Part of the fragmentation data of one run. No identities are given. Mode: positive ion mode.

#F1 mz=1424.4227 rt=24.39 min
1336.203;999
1248.254;957
1407.090;898
1174.324;549
1388.887;491
1217.734;408
1100.084;389
1361.742;387
1138.984;372
1308.059;331
654.550;289
1334.326;289
811.724;272
1247.165;270

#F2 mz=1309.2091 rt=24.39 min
1277.068;999
1189.243;496
1293.198;230
1188.349;101
1101.142;101
1115.218;93
1099.882;43
1027.173;39
1292.171;33
1187.267;23

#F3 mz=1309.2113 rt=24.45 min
1276.298;999
1188.172;816
1292.060;300
1100.101;246
1187.375;231
1275.369;194
1114.174;121
1026.171;60
1290.804;52
1202.006;52
1099.153;44
1188.840;32
1167.170;31
1221.152;23

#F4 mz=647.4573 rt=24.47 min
647.459;999
441.292;144
347.178;52
591.397;37
442.296;36
385.230;18
403.240;15
592.401;13
189.164;10
147.117;10
291.115;9
348.181;8

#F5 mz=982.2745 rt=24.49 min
281.051;999
221.084;910
341.018;781
355.070;599
149.045;598
299.062;398
147.066;378
225.043;367
359.029;329
343.016;325
342.018;321
282.052;312
283.049;276
207.033;268

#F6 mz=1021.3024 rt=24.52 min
851.905;999
310.381;914
936.766;874
1003.875;485
878.882;310
960.851;301
613.549;272
961.962;221
962.896;209
1002.878;197
990.943;158
997.611;155
431.992;155
904.011;149

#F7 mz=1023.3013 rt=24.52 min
1006.077;999
852.776;841
964.748;718
938.249;700
766.743;637
1009.863;636
964.062;634
988.148;520
681.133;424
985.759;419
965.901;400
994.727;399
1006.737;352
826.736;345

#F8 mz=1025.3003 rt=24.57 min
966.786;999
851.863;805
909.760;626
965.908;602
1006.978;601
989.389;588
990.081;574
1007.768;557
996.869;459
837.783;456
889.407;371
1003.318;322
885.117;320
967.810;312

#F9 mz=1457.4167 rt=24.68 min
1423.418;999
1409.523;952
1407.769;869
1408.754;841
1335.044;693
429.144;688
355.161;334
1247.173;258
430.244;253
1422.427;244
505.238;232
359.128;189
504.228;176
371.199;170

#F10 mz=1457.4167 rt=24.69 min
1408.334;999
355.013;450
1407.330;389
429.144;275
503.104;182
429.999;149
504.114;147
356.138;134
1406.323;131
1421.900;121
342.057;99
341.048;89
577.823;89
1422.553;82

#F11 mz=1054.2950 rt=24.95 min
355.070;999
281.051;758
341.017;671
221.084;654
299.062;359
225.043;316
149.045;309
147.065;287
415.036;275
285.010;250
359.027;249
400.984;215
207.034;192
266.998;182

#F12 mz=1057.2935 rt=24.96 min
355.070;999
356.078;877
357.098;697
281.011;576
505.118;468
504.098;434
431.067;401
429.139;381
430.093;362
282.020;352
503.097;348
1040.365;334
283.071;264
358.041;264

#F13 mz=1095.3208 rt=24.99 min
1077.844;999
813.608;776
1076.011;716
1076.941;700
787.716;524
1059.680;516
785.782;360
1046.952;359
428.322;343
1075.066;309
667.583;308
889.749;264
1066.005;247
1045.054;219

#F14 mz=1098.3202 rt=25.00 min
1075.834;999
1079.506;390
1080.845;182
1061.826;154
1074.961;152
737.547;130
1037.934;113
1052.711;112
845.959;104
1053.526;86
1084.042;82
1024.001;73
1038.917;63
814.615;51

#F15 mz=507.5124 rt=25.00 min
453.508;999
433.492;179
454.356;173
415.504;44
434.445;31
417.501;28
435.477;26

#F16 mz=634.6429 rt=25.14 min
265.272;999
264.269;998
282.280;264
283.283;263
266.283;261
616.639;205
252.269;140
368.389;130
253.273;128
615.628;55
369.393;54
284.291;48
634.644;43
254.276;22

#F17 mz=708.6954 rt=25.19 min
650.667;999
632.593;717
690.669;192
663.414;154
691.599;151
581.420;62
673.601;55
690.016;53
652.757;51
435.392;51
654.591;40
651.409;34
582.459;32
648.659;28

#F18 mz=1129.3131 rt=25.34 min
429.059;999
355.067;975
431.058;617
430.053;507
356.093;462
357.072;376
341.007;370
281.029;339
503.084;198
266.959;180
505.178;171
1113.378;170
342.095;167
283.039;117

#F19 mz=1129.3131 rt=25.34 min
429.072;999
355.068;947
430.070;652
356.051;381
341.031;355
281.020;290
503.086;226
504.081;179
342.027;154
267.093;147
282.085;133
1112.155;132
324.956;114
284.987;62

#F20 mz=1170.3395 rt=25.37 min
1153.868;999
1135.662;516
1128.659;437
1115.296;360
673.022;336
1142.627;329
432.461;329
1146.033;326
1058.722;289
1110.730;279
914.571;272
911.262;256
1158.614;256
1030.776;228

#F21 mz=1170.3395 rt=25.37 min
1152.868;999
1153.742;964
1113.693;626
1160.692;564
1028.659;540
1112.847;540
1137.054;520
1082.504;517
677.716;349
1121.153;342
1124.349;330
1151.606;320
940.416;278
1110.199;261

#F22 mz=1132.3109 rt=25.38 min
431.049;999
430.104;851
357.041;840
429.061;759
355.081;680
432.069;507
356.046;496
341.050;334
505.174;316
281.080;301
343.014;266
342.060;227
358.056;217
359.044;212

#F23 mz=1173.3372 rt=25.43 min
1114.052;999
1135.921;611
1115.839;429
1113.161;417
1155.036;394
1099.648;348
668.409;312
545.337;251
828.868;230
801.798;217
1122.792;215
920.660;215
937.702;193
1161.704;186

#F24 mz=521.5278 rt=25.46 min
467.473;999
447.485;198
429.466;43
449.460;34
431.487;29
468.112;29

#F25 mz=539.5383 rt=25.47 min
521.500;999
467.473;185
522.177;39

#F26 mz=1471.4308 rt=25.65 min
1422.305;999
1423.339;543
1421.038;123
1200.198;86
1201.445;45
1126.372;26
1198.979;22

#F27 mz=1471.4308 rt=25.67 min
1421.565;999
1422.388;897
1420.746;330
1200.438;105
1199.494;101
1126.418;46
1419.442;42
1125.242;40
1198.682;27
977.517;25
903.238;24

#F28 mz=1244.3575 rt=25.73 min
1227.044;999
1208.814;410
1112.874;301
1160.024;197
1069.705;185
1113.943;145
890.711;134
928.953;114
1203.700;103
1214.787;100
1207.042;93
833.613;90
724.860;85
885.656;68

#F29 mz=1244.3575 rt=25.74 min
1225.902;999
1227.021;595
1224.983;223
1186.014;187
994.943;134
512.413;130
1183.952;110
1227.929;105
918.617;96
1213.752;94
802.444;93
1209.371;92
1171.786;79
1212.552;72

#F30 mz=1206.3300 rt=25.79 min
431.001;999
430.033;764
429.022;741
354.999;694
357.052;663
505.112;611
280.986;531
355.979;470
282.983;369
341.015;366
432.002;359
503.083;355
504.101;331
342.970;327

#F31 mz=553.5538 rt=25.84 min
553.551;999
313.183;840
113.071;525
481.496;414
254.844;385
268.912;366
357.403;346
140.888;327
464.866;323
172.016;310

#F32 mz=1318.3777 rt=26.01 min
1283.385;999
1301.324;646
1282.678;518
1269.919;503
1307.387;426
1302.037;390
1256.892;360
899.560;330
1267.024;312
932.881;267
1272.795;253
1268.367;243
1275.220;235
750.520;228

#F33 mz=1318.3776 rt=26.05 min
1186.293;999
1258.514;907
1182.241;855
1286.310;788
1267.898;636
1262.753;617
1227.837;605
663.597;456
1278.879;424
1275.752;398
1300.888;387
1270.976;362
1112.980;322
1299.815;262

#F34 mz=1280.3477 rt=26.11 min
355.053;999
356.141;925
356.982;892
431.051;769
429.008;750
430.002;726
341.009;450
505.092;406
341.930;349
504.113;332
503.157;305
283.038;295
343.002;286
1261.877;286

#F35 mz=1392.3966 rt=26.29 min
1375.050;999
1375.933;516
1357.437;251
1334.030;235
1276.800;233
859.947;206
1328.195;198
1274.149;183
1303.738;158
1373.992;150
1260.882;140
1207.336;138
1326.755;138
1261.825;128

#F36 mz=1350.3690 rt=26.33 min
429.029;999
354.994;769
503.031;410
341.029;378
280.994;207
324.904;144
415.004;91
577.160;66
326.945;62
369.045;47
1317.218;30
358.934;29
1332.882;26
295.078;25

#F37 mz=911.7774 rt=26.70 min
910.660;999
911.662;737
911.031;10
911.277;8
911.950;8
911.343;5

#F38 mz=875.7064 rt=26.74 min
875.700;999
619.463;242
597.462;238
595.506;233
621.485;73
593.498;36
857.705;33
575.529;25
858.742;21
573.523;20
623.502;14
620.406;14
598.365;13
596.430;12

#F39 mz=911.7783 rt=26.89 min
880.643;999

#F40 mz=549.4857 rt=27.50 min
549.480;999
237.218;255
265.243;230
239.242;158
211.192;124
313.247;76
135.115;65
219.184;58
475.444;57
137.085;49
247.279;49
123.128;48
149.137;47
121.109;42

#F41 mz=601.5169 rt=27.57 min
601.512;999
319.263;816
545.508;620
265.269;581
527.468;525
263.248;519
339.294;391
245.220;237
509.445;172
337.261;158
247.260;145
321.278;136
583.497;130
163.197;122

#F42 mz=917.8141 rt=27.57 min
917.806;999
647.629;181
578.648;176
635.559;151
661.644;123
804.824;81
613.641;71
899.387;65
637.444;50
606.792;49
679.598;41
662.849;37
577.544;37
614.679;35

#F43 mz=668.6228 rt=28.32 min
370.307;999
371.345;647
369.228;290
651.680;109
650.578;31
427.280;29
524.476;27

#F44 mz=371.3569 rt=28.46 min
244.247;999
260.246;758
288.277;651
258.245;620
274.280;564
243.231;560
234.225;462
216.179;455
161.134;421
135.118;391
204.174;370
162.158;356
147.131;347
230.192;344

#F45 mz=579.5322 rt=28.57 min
579.524;999
239.200;328
267.259;211
266.274;139
265.286;120
240.209;62
137.112;59
123.101;57
249.243;47
151.167;41
221.198;39
165.191;39
248.243;32
247.225;31

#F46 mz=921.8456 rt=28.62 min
904.909;999
639.676;659
620.582;431
621.829;421
903.850;335
575.721;294
604.538;258
605.729;220
622.726;212
665.712;212
592.497;211
593.754;208
633.578;205
648.661;204

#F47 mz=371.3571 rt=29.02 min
244.224;999
260.237;698
258.272;647
288.252;644
274.248;555
243.272;476
216.248;451
234.273;405
230.234;364
259.285;334
215.255;313
203.257;298
257.289;279
314.275;273

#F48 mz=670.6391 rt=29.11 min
653.552;999
370.393;901
303.295;726
652.489;649
369.432;290
611.099;241
551.762;207
635.375;203
440.493;187
612.573;153
658.149;148
283.350;146
484.197;141
538.410;120

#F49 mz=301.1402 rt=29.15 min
245.007;999
175.227;780
205.223;601
203.212;504
283.069;389
231.263;355
191.220;218
107.135;211
121.139;210
95.126;205
123.128;169
109.031;162
81.006;159
162.163;150

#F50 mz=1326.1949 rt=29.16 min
1296.067;999
1307.858;411
1308.895;400
1267.396;297
1240.933;169
1320.274;166
1194.955;161
1280.145;157
1069.890;154
1197.223;136
941.210;127
1290.045;113
1275.080;96
1073.958;88

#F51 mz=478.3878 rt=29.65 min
167.994;999
460.236;124
444.801;59
293.846;54
233.078;51
318.172;47
259.831;45
310.349;44
105.903;42

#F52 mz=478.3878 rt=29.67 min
460.261;999
461.299;592
418.150;281
167.916;227
419.279;177
420.122;167
411.150;142
421.088;128
433.479;123
393.134;116
446.313;100
447.319;85
441.467;82
442.365;69

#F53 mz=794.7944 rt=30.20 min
479.583;999
353.324;690
451.447;590
507.505;535
423.422;436
381.419;392
325.316;306
493.503;261
409.434;257
465.471;251
437.444;199
367.371;157
339.304;151
395.343;125

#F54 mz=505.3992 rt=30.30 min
496.791;999
487.263;705
445.107;495
447.076;396
497.404;363
447.787;215
389.299;215
488.267;207
423.088;191
386.855;184
418.901;180
486.478;168
311.171;155
446.120;151

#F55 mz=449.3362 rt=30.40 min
291.168;999
141.135;881
142.102;720
290.143;639
289.202;350
393.120;211
99.115;209
309.218;206
308.235;180
143.138;151
432.366;147
389.149;133
365.133;124
391.123;124

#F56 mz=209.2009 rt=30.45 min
149.037;999
191.043;820
167.022;588
182.195;300
139.123;268
189.940;24

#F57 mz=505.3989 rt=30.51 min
497.064;999
505.398;851
487.536;696
447.095;430
445.118;283
469.323;275
253.092;258
488.339;197
446.095;140
420.998;135
486.773;118
362.441;113
431.325;98
438.409;86

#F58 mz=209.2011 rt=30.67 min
149.022;999
191.037;634
167.046;483
182.181;270
139.092;230
153.145;76
189.928;28
166.129;24

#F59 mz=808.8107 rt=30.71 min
507.507;999
479.462;890
451.521;712
423.411;650
339.316;592
367.339;576
535.657;405
521.563;265
493.506;263
311.295;251
465.450;152
749.600;133
790.673;129
791.701;101

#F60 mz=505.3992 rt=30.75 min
496.943;999
447.217;541
487.168;421
488.097;361
419.992;283
497.681;227
420.944;209
445.077;207
364.056;201
253.096;157
463.325;141
445.993;140
422.973;130
375.224;117

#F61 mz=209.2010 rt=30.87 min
148.995;999
191.002;906
166.960;543
182.130;284
139.098;259
100.093;64
153.179;42

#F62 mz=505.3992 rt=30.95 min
497.050;999
487.283;479
447.261;393
445.378;220
488.381;219
387.094;190
419.962;145
448.142;145
388.401;117
423.358;101
462.127;97
389.371;94
253.123;91
431.186;81

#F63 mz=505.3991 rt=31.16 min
497.076;999
487.578;385
445.159;300
329.273;212
486.891;183
447.161;183
446.117;178
488.522;165
420.978;150
420.242;137
422.984;113
469.267;91
470.115;87
379.360;82

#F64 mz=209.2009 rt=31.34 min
148.990;999
191.029;809
167.034;511
139.074;231
182.147;226
100.125;48
153.143;40
189.884;29

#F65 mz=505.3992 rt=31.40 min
496.839;999
487.346;371
446.494;345
488.435;335
447.263;243
445.224;225
431.005;215
420.803;186
468.999;152
462.920;124
486.511;107
436.815;106
459.713;104
389.124;102

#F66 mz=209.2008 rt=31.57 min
148.995;999
191.022;803
166.970;518
182.196;268
139.068;229

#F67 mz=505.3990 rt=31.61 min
496.887;999
487.428;832
447.052;764
497.533;695
445.156;503
420.813;392
423.005;309
461.126;254
445.930;253
419.679;237
488.401;208
389.082;193
447.870;190
463.204;182

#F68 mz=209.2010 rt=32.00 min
149.003;999
190.997;894
167.053;493
139.079;231
100.080;75
153.133;47
152.188;35
191.807;23

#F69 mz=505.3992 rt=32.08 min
497.086;999
487.382;643
447.197;357
420.193;258
488.194;213
445.277;207
420.923;170
446.256;148
422.918;137
253.036;111
436.899;108
469.829;103
482.368;95
330.305;91

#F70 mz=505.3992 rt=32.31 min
497.182;999
447.124;879
487.380;618
445.242;509
488.461;307
420.061;303
389.367;295
469.223;240
386.928;239
446.049;210
420.879;190
463.330;190
480.738;184
417.467;170

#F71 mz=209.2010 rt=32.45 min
149.031;999
190.972;840
166.982;511
182.195;268
139.112;244
153.200;43

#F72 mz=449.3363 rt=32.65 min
291.122;999
290.131;704
142.187;614
431.243;447
289.181;371
99.122;354
308.215;308
391.043;300
85.087;298
309.225;260
86.111;153
366.852;130
433.132;113
393.136;112

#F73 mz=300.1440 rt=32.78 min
201.192;999
244.875;893
149.056;854
240.146;526
170.894;368
140.067;360
242.911;256
265.179;250
151.115;172
281.192;168
119.061;165
178.210;145
254.272;143
241.887;138

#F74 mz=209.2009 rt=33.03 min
149.011;999
190.993;919
167.029;513
139.098;307
182.195;274
100.130;79
153.198;43

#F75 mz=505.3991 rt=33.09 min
496.865;999
505.396;765
487.375;602
447.074;507
445.137;288
419.997;208
497.492;204
253.026;170
423.033;170
420.917;160
488.253;148
486.431;130
387.092;128
448.036;115

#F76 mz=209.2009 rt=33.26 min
149.014;999
190.997;762
166.967;481
139.106;262
182.169;248
153.162;48
152.181;28

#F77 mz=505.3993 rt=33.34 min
496.962;999
487.442;580
445.108;394
447.159;287
420.942;270
419.938;214
446.142;179
329.234;175
389.099;157
253.128;129
448.107;117
423.013;112
349.230;83
464.088;82

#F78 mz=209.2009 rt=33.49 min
149.038;999
191.049;907
167.037;526
182.171;367
139.090;306
100.118;90
153.182;41
152.181;23
192.112;23

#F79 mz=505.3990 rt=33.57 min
496.854;999
447.098;536
487.280;466
445.233;347
488.365;173
329.380;170
446.105;161
497.527;144
419.961;136
469.289;135
420.933;117
362.129;107
410.235;106
387.287;101

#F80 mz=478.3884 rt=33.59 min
167.994;999
460.230;128
128.953;101
198.776;69
169.987;63
284.083;55
277.883;54
394.750;52

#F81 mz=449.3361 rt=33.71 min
449.342;999
141.053;501
291.120;485
290.166;369
142.164;365
431.413;244
309.257;177
289.071;153
143.139;146
308.232;143
389.183;138
391.120;109
364.002;84
393.129;80

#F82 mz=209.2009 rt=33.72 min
149.012;999
191.071;757
167.069;492
182.195;235
139.091;223
100.127;58
153.195;41
190.053;40

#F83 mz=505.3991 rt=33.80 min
505.403;999
497.006;937
487.316;853
447.172;781
488.365;462
445.077;341
389.084;267
421.011;225
253.152;214
386.983;206
423.047;195
387.839;143
448.042;126
446.067;126

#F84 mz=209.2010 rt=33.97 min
148.997;999
191.025;831
167.041;552
139.100;312
182.188;260
166.200;40
153.179;31
189.912;27
152.153;21

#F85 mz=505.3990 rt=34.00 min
487.458;999
496.761;809
497.445;419
447.182;352
488.312;323
445.162;313
387.143;245
417.350;227
486.480;198
420.196;158
253.076;157
446.134;154
431.266;130
421.025;129

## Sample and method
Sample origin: Homo sapiens
Material: plasma
Extract: modified Folch chloroform/methanol
Method: LC-MS positive mode, Orbitrap Velos, CSH column
Project: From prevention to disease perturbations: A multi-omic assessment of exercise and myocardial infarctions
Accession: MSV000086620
